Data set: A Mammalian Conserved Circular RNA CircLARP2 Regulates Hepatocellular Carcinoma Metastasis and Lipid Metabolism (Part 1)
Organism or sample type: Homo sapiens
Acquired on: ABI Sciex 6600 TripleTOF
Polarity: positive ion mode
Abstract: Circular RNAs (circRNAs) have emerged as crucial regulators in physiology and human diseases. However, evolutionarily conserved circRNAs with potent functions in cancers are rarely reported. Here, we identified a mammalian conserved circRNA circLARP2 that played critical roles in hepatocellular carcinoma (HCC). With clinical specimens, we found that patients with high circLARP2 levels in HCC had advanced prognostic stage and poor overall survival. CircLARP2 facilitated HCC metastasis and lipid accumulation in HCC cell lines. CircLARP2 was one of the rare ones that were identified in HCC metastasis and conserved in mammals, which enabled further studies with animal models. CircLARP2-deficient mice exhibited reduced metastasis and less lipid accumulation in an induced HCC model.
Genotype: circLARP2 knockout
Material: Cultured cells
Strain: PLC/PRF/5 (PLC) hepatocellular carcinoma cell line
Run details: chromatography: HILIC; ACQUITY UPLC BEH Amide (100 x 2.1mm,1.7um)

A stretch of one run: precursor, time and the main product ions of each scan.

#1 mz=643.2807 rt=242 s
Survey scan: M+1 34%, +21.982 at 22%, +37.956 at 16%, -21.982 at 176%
strong (>30%): 286.990 463.224
medium (5-30%): 283.019 366.295 401.269 481.243 621.303 621.331 625.299

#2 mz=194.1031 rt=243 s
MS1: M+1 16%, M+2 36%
strong (>30%): 94.030 110.072 124.047 124.056 135.043 135.094 149.040

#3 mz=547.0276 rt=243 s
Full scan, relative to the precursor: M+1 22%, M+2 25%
strong (>30%): 547.032
medium (5-30%): 272.151 277.020 277.030 292.994 501.042 501.071

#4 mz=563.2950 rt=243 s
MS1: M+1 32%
strong (>30%): 293.008 308.975 339.280 339.293
medium (5-30%): 71.082 155.003 265.259 308.045 309.005 516.992

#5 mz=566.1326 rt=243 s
strong (>30%): 566.127
medium (5-30%): 136.074 269.102 304.124 322.132 341.310 342.318 345.061 347.085 373.044 373.060 391.072 391.091
weak (<5%): 197.980 214.027 232.019 245.185 249.168 254.130 277.137 304.148 322.152 402.089 407.231 525.004 564.383

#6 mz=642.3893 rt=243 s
strong (>30%): 642.393
medium (5-30%): 640.361
weak (<5%): 564.269 621.289

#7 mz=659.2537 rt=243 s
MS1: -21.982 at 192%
strong (>30%): 479.189 659.257
medium (5-30%): 302.956 459.268 460.286 479.229 642.361 657.202

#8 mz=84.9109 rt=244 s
strong (>30%): 84.911
weak (<5%): 41.040 68.048

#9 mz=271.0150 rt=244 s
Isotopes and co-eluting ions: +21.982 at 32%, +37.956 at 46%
strong (>30%): 134.057 152.068 152.075
medium (5-30%): 122.067 134.072 149.067 150.049 150.063 162.077 166.087 175.085 176.089 176.105 219.077 220.083 227.082 229.108

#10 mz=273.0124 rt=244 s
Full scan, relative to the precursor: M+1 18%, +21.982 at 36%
strong (>30%): 40.963 134.060 152.066 196.104

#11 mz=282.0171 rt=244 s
strong (>30%): 150.976 151.021

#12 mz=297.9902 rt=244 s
strong (>30%): 136.056
medium (5-30%): 75.024 88.022 117.058

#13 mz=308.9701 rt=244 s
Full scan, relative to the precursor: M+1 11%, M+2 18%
strong (>30%): 128.052 147.065 151.953 170.048 174.053

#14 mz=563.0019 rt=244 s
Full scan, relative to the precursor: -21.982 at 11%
strong (>30%): 292.991 308.975
medium (5-30%): 121.096 155.007 339.267 339.291

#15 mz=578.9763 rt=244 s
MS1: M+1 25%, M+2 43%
strong (>30%): 308.970 578.971
medium (5-30%): 337.275 337.288
weak (<5%): 155.016 245.224 263.224 309.044 561.266

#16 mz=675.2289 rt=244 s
strong (>30%): 318.934 495.149 495.181
medium (5-30%): 318.919 318.957 442.851

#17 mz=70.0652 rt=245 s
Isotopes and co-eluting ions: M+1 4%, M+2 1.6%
strong (>30%): 70.065

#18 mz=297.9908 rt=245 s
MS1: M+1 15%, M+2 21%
strong (>30%): 136.061
medium (5-30%): 61.010 84.906 193.089 239.104

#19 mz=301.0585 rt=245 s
strong (>30%): 70.061 84.055 169.112 256.121
medium (5-30%): 40.963 98.055 124.081 136.085 136.938 151.097 152.076 153.107 166.093

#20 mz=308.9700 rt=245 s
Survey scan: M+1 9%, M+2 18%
strong (>30%): 40.959 59.046 98.061 122.075 128.043 170.060 180.104 244.978 262.976

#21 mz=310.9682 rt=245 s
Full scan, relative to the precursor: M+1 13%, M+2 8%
strong (>30%): 86.901 112.889

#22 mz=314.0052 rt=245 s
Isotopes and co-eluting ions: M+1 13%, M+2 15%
strong (>30%): 57.034 57.072 95.081 215.139

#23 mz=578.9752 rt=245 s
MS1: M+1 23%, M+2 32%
strong (>30%): 308.958 578.978
medium (5-30%): 151.147 155.005 263.240 309.049 317.055 337.259

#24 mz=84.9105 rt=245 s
strong (>30%): 84.911
weak (<5%): 42.035

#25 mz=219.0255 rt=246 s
strong (>30%): 145.078

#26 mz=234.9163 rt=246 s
strong (>30%): 58.995 74.004 81.057 88.016 114.031 114.046 115.021 136.939 176.087 179.107

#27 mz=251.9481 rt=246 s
strong (>30%): 86.908 100.988 128.986 169.065

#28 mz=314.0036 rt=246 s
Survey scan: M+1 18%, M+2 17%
strong (>30%): 43.054 71.082 85.099

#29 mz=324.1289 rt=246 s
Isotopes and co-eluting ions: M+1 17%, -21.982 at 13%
strong (>30%): 84.052 109.041 192.085
medium (5-30%): 86.909 161.071 192.097

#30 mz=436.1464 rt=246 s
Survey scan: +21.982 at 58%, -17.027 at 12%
strong (>30%): 86.097 104.110 377.055 377.077 436.152

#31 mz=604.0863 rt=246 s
strong (>30%): 269.993 285.101 313.945 411.017 429.041 604.093

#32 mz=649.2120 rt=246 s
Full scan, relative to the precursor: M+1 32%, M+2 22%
strong (>30%): 469.147 649.211
medium (5-30%): 308.958 318.945 469.119 469.165 605.240 605.264

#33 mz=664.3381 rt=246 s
strong (>30%): 664.329
medium (5-30%): 176.871 382.892 456.832 634.253 649.179 649.196 649.218 649.243

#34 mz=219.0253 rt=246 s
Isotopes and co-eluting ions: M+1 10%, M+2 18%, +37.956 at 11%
strong (>30%): 136.946 159.075

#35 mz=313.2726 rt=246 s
strong (>30%): 43.054 57.068 71.087 85.096 89.055 95.088 109.095 114.884 176.884 254.074

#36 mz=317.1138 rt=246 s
strong (>30%): 94.925 112.895 136.944 144.904 148.927

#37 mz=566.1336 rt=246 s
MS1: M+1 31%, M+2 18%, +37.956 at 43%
strong (>30%): 232.030 241.998 347.072

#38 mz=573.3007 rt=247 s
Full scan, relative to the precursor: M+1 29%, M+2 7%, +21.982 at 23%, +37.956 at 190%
strong (>30%): 242.000 313.273
medium (5-30%): 155.010 239.238 335.074 393.234
weak (<5%): 166.939 241.249 261.026 313.808 314.269 335.051 425.828 454.294 537.278

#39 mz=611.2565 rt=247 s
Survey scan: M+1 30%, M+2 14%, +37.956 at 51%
strong (>30%): 611.250
medium (5-30%): 204.896 242.004 282.053 298.982 299.014 355.062 356.040 356.069 356.085 408.065 593.201 593.249

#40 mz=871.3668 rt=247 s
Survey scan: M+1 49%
strong (>30%): 871.376
weak (<5%): 649.236
